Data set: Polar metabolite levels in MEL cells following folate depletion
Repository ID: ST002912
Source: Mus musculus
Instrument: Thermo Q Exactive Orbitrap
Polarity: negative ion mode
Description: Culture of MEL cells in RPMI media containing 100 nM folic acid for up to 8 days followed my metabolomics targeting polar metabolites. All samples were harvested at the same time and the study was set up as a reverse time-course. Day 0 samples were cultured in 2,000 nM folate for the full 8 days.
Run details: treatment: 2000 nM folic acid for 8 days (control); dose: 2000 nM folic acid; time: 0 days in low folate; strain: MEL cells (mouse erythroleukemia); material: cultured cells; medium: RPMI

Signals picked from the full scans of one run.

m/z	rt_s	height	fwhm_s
133.087	855	2.9e4	130
371.015	855	2.5e4	15
187.062	855	2.4e4	55
209.082	855	2.4e4	26
169.099	857	6.9e4	101
347.071	857	3.0e4	22
173.046	857	2.8e4	16
211.098	857	2.8e4	154
325.167	857	2.6e4	77
174.955	858	9.8e4	47
251.095	858	5.3e4	23
385.163	858	3.6e4	18
407.146	858	2.9e4	16
75.995	858	2.4e4	248
293.177	859	4.4e5	502
347.217	859	3.5e5	15
117.020	859	3.4e5	13
174.102	859	2.4e5	21
521.329	859	1.5e5	13
235.080	859	1.5e5	32
229.063	859	1.4e5	26
213.085	859	1.3e5	23
178.060	859	1.1e5	23
391.182	859	9.4e4	22
182.110	859	6.0e4	23
565.296	859	5.5e4	15
578.945	859	4.7e4	15
357.226	859	4.6e4	16
163.025	859	4.4e4	43
271.082	859	3.6e4	22
208.986	859	3.5e4	35
531.337	859	3.3e4	12
695.445	859	3.3e4	12
185.082	859	3.2e4	205
335.028	859	3.2e4	34
188.021	859	3.1e4	28
407.050	859	2.2e4	28
319.050	859	2.2e4	32
587.276	859	2.2e4	13
154.063	859	2.2e4	34
101.025	861	3.1e5	30
105.020	861	2.6e5	22
232.925	861	1.7e5	40
121.030	861	1.6e5	92
173.958	861	1.4e5	47
288.968	861	1.1e5	16
211.061	861	7.3e4	28
379.208	861	6.3e4	18
205.095	861	4.8e4	25
391.169	861	3.6e4	19
175.033	861	3.2e4	59
385.175	861	2.9e4	19
485.028	861	2.9e4	18
170.083	861	2.7e4	62
251.053	861	2.7e4	32
543.312	861	2.6e4	15
215.083	861	2.6e4	13
237.077	861	2.5e4	88
277.983	861	2.2e4	13
236.101	861	2.2e4	18
135.030	862	2.7e5	35
156.078	862	1.7e5	21
138.094	862	7.1e4	22
556.976	862	6.1e4	16
210.992	862	5.6e4	13
257.087	862	4.8e4	22
239.141	862	4.2e4	146
173.095	862	3.9e4	22
279.070	862	3.9e4	31
104.036	862	2.7e4	103
147.067	862	2.6e4	88
173.111	864	9.2e4	23
258.083	864	8.3e4	22
196.090	864	5.4e4	22
125.901	864	5.2e4	32
103.040	864	2.4e4	12
329.073	864	2.2e4	19
251.016	865	5.5e4	34
174.963	865	3.2e4	13
173.180	865	3.0e4	19
233.925	865	2.7e4	41
144.031	865	2.6e4	104
505.979	867	4.6e4	15
252.486	867	4.4e4	13
137.987	867	2.3e4	40
134.048	868	5.5e4	7
359.982	868	3.0e4	21
317.026	868	2.2e4	35
537.980	870	3.2e4	34
341.045	870	2.2e4	37
197.959	873	4.1e4	274
279.471	873	3.6e4	18
559.951	873	2.6e4	18
116.929	874	1.6e5	68
347.027	876	5.1e4	18
175.017	876	2.7e4	27
235.954	877	3.1e5	110
313.932	877	1.3e5	65
314.932	877	2.4e4	67
237.951	879	2.5e4	25
196.977	880	1.8e5	13
351.059	880	3.9e4	16
90.972	882	4.1e5	52
236.954	882	3.5e4	40
257.925	882	3.0e4	199
281.152	883	3.1e4	79
116.929	886	2.3e5	7
134.048	886	5.8e4	18
111.009	888	2.9e5	36
105.020	888	2.4e5	13
220.937	889	3.7e4	194
505.991	889	2.6e4	60
125.901	891	4.1e4	16
126.056	891	2.2e4	79
116.929	892	3.2e5	6
105.020	894	2.3e5	6
95.980	901	1.8e5	14
134.048	901	5.2e4	26
116.929	903	3.5e5	39
101.025	903	2.7e5	23
122.968	903	1.5e5	75
96.978	903	1.5e5	20
112.938	906	8.2e4	14
298.915	906	5.7e4	194
125.900	906	2.9e4	17
94.978	909	2.6e4	29
99.009	910	1.8e5	12
95.980	912	1.9e5	21
130.088	912	1.4e5	11
90.972	913	3.7e5	27
96.970	916	4.6e5	8
94.993	919	3.5e5	63
96.978	919	1.2e5	15
194.941	921	3.0e4	128
110.025	922	2.8e5	20
101.025	924	2.8e5	38
105.020	924	2.3e5	29
130.088	927	1.3e5	30
238.893	928	6.4e4	18
288.951	930	2.5e4	91
96.978	931	1.2e5	12
134.048	933	4.9e4	23
125.900	933	3.2e4	38
318.859	934	5.0e4	15
95.980	936	1.8e5	17
89.025	937	5.1e5	8
90.972	937	3.6e5	23
96.970	939	4.7e5	47
135.030	939	1.7e5	11
110.025	942	2.4e5	9
105.020	942	2.1e5	26
99.009	943	1.6e5	18
134.048	943	5.1e4	11
135.030	945	1.8e5	9
320.897	945	4.6e4	185
238.021	946	7.1e4	6
116.929	948	2.6e5	18
260.929	948	2.3e4	113
147.030	949	2.5e5	190
101.025	951	2.3e5	9
125.901	951	3.0e4	36
134.048	952	4.6e4	15
110.025	954	2.8e5	14
90.972	955	3.4e5	9
135.030	961	1.9e5	27
105.020	964	2.3e5	23
98.967	964	1.5e5	195
96.978	964	1.3e5	12
94.978	964	2.3e4	12
90.972	966	3.8e5	51
110.025	966	2.8e5	26
117.020	966	2.6e5	166
101.025	966	2.6e5	15
111.009	966	2.6e5	77
99.009	966	1.6e5	56
130.088	966	1.3e5	24
134.048	966	5.6e4	24
172.918	966	2.1e4	251
116.960	967	1.1e5	24
144.976	969	1.1e5	8
280.906	970	2.4e4	216
125.900	976	2.6e4	23
95.980	978	1.8e5	66
121.030	978	1.4e5	57
94.978	978	2.4e4	44
105.020	983	2.2e5	11
135.030	983	1.9e5	38
188.955	983	2.4e4	204
84.009	986	3.5e5	6
134.048	989	3.9e4	12
110.025	992	2.7e5	20
101.025	993	2.6e5	14
105.020	993	2.2e5	15
105.020	1004	1.9e5	8
112.936	1004	6.7e4	171
148.962	1004	3.1e4	214
125.901	1004	2.7e4	35
272.884	1007	2.3e5	199
116.960	1007	1.2e5	139
96.978	1008	1.1e5	6
274.881	1008	2.5e4	127
110.025	1010	2.5e5	11
134.048	1014	4.4e4	24
135.030	1017	1.9e5	65
96.978	1017	1.2e5	20
238.890	1017	2.5e4	171
129.020	1019	4.8e5	24
110.025	1019	2.7e5	26
105.020	1019	2.1e5	15
95.980	1020	1.7e5	14
134.048	1022	3.8e4	8
273.884	1023	5.6e4	121
90.972	1025	3.3e5	23
101.025	1029	2.6e5	12
105.020	1029	2.1e5	17
406.904	1029	1.2e5	198
96.970	1031	4.3e5	18
350.862	1031	4.5e4	122
99.009	1032	1.6e5	23
314.887	1032	8.4e4	184
96.978	1034	1.1e5	17
134.048	1035	4.7e4	14
134.048	1041	4.1e4	12
192.912	1044	4.8e4	151
196.904	1044	3.9e4	136
118.919	1044	2.9e4	21
329.926	1046	3.2e4	168
99.009	1047	1.4e5	14
116.929	1049	3.5e5	8
105.020	1049	2.0e5	77
90.972	1050	3.4e5	9
116.929	1052	4.3e5	15
110.025	1052	2.8e5	9
328.926	1052	2.0e5	198
160.062	1052	3.3e4	204
101.025	1053	2.5e5	21
195.906	1053	1.4e5	225
134.048	1053	4.2e4	8
96.978	1058	1.1e5	15
332.898	1058	4.1e4	148
101.025	1059	2.6e5	18
99.009	1059	1.4e5	26
392.865	1061	3.4e4	152
330.923	1061	2.2e4	145
414.847	1063	2.7e4	86
134.048	1064	4.7e4	12
110.025	1066	2.8e5	21
250.948	1067	2.0e5	177
90.972	1069	3.4e5	11
96.978	1069	1.0e5	9
125.901	1070	2.2e4	24
122.968	1075	1.5e5	145
372.878	1075	2.2e4	48
96.978	1076	1.0e5	36
154.948	1076	5.5e4	30
114.952	1078	6.4e4	263
134.048	1078	4.2e4	12
135.030	1085	1.7e5	8
110.025	1087	2.7e5	11
101.025	1087	2.5e5	11
134.048	1087	4.5e4	14
99.009	1088	1.3e5	20
74.994	1088	9.4e4	66
117.929	1088	5.9e4	154
116.929	1093	4.2e5	38
154.960	1093	9.5e4	166
101.025	1094	2.7e5	15
251.948	1094	2.3e4	136
135.030	1096	1.7e5	27
90.972	1097	3.2e5	27
336.869	1097	3.3e4	88
354.880	1099	6.2e4	130
294.913	1099	2.5e4	72
254.920	1100	1.0e5	154
120.973	1102	2.8e5	158
154.973	1102	2.6e4	83
172.971	1103	3.1e5	186
122.968	1106	2.4e5	30
99.009	1106	1.3e5	11
154.960	1106	8.5e4	21
376.862	1108	4.8e4	91
157.910	1108	4.3e4	27
156.909	1109	1.8e5	30
158.909	1109	5.7e4	29
154.948	1109	4.0e4	11
176.936	1109	2.3e4	116
276.902	1111	3.4e4	60
146.966	1114	3.3e5	20
112.936	1114	6.8e4	38
160.911	1114	6.1e4	30
316.895	1114	4.1e4	15
388.866	1117	3.3e4	5
116.929	1118	3.2e5	10
389.872	1118	3.7e4	9
194.953	1120	8.6e4	43
576.805	1120	3.9e4	7
568.816	1120	3.6e4	6
139.052	1120	3.5e4	176
629.789	1120	3.2e4	7
470.840	1120	2.7e4	7
674.784	1120	2.6e4	7
154.948	1120	2.2e4	9
96.970	1121	3.6e5	29
120.973	1121	3.6e5	27
156.944	1121	2.9e5	18
99.009	1121	1.6e5	23
160.965	1121	8.2e4	16
190.036	1121	2.8e4	13
182.932	1121	2.8e4	13
129.020	1123	4.5e5	22
110.025	1123	3.4e5	50
101.025	1123	3.1e5	36
105.020	1123	2.2e5	23
204.914	1123	1.5e5	19
101.981	1123	1.1e5	23
143.035	1123	4.9e4	330
222.881	1123	3.5e4	6
169.992	1123	3.0e4	56
716.760	1123	2.3e4	6
138.942	1124	7.4e4	18
134.048	1124	6.0e4	34
788.739	1124	5.5e4	9
125.036	1124	4.9e4	197
609.792	1124	3.8e4	9
142.963	1124	3.3e4	9
134.986	1126	2.4e5	20
180.958	1126	1.6e5	22
178.976	1126	7.7e4	15
368.873	1126	5.4e4	7
91.040	1126	4.8e4	19
222.916	1127	2.4e5	16
98.025	1127	7.8e4	58
286.923	1127	7.6e4	9
129.020	1129	3.2e5	9
246.930	1129	1.8e5	23
355.874	1129	9.7e4	6
373.886	1129	7.0e4	10
100.990	1130	2.5e5	10
364.875	1130	2.2e5	9
136.041	1130	1.5e5	206
611.804	1130	9.0e4	9
188.930	1131	5.1e5	10
100.982	1131	2.9e5	23
558.820	1131	1.7e5	7
397.861	1131	1.6e5	11
96.978	1131	1.6e5	29
100.041	1131	1.4e5	117
262.908	1134	1.8e5	14
392.856	1134	1.7e5	13
122.922	1136	2.2e5	40
131.968	1136	2.0e5	16
142.983	1136	1.5e5	38
142.997	1136	1.0e5	16
182.989	1137	5.0e5	41
100.989	1137	3.9e5	14
145.979	1137	3.1e5	37
505.836	1137	2.7e5	37
208.955	1137	2.4e5	37
495.836	1137	1.2e5	14
244.906	1137	1.1e5	19
315.402	1139	3.9e5	16
387.880	1139	2.5e5	18
438.867	1139	2.1e5	34
188.871	1139	2.0e5	28
409.868	1139	2.0e5	9
100.959	1139	1.5e5	37
527.331	1140	4.6e5	28
590.817	1140	4.1e5	21
188.928	1140	4.0e5	31
333.900	1140	3.9e5	16
803.742	1140	2.8e5	18
303.910	1140	2.6e5	28
122.961	1140	2.4e5	23
146.980	1140	2.2e5	37
188.855	1140	1.7e5	17
468.857	1140	1.4e5	26
83.726	1140	1.2e5	26
294.922	1141	5.0e5	34
874.053	1141	4.9e5	20
334.918	1141	4.8e5	20
803.409	1141	4.7e5	21
378.887	1141	4.3e5	34
673.800	1141	4.2e5	20
270.929	1141	4.1e5	28
972.690	1141	3.4e5	18
918.712	1141	3.2e5	13
188.951	1141	3.0e5	17
286.891	1141	2.8e5	23
452.854	1141	2.8e5	16
971.693	1141	2.3e5	24
664.785	1141	2.3e5	26
87.974	1141	2.0e5	27
206.956	1141	2.0e5	18
626.131	1141	1.9e5	30
189.008	1141	1.9e5	24
328.880	1141	1.9e5	21
244.964	1141	1.7e5	35
450.843	1141	1.6e5	21
101.013	1141	1.5e5	34
91.745	1141	1.4e5	30
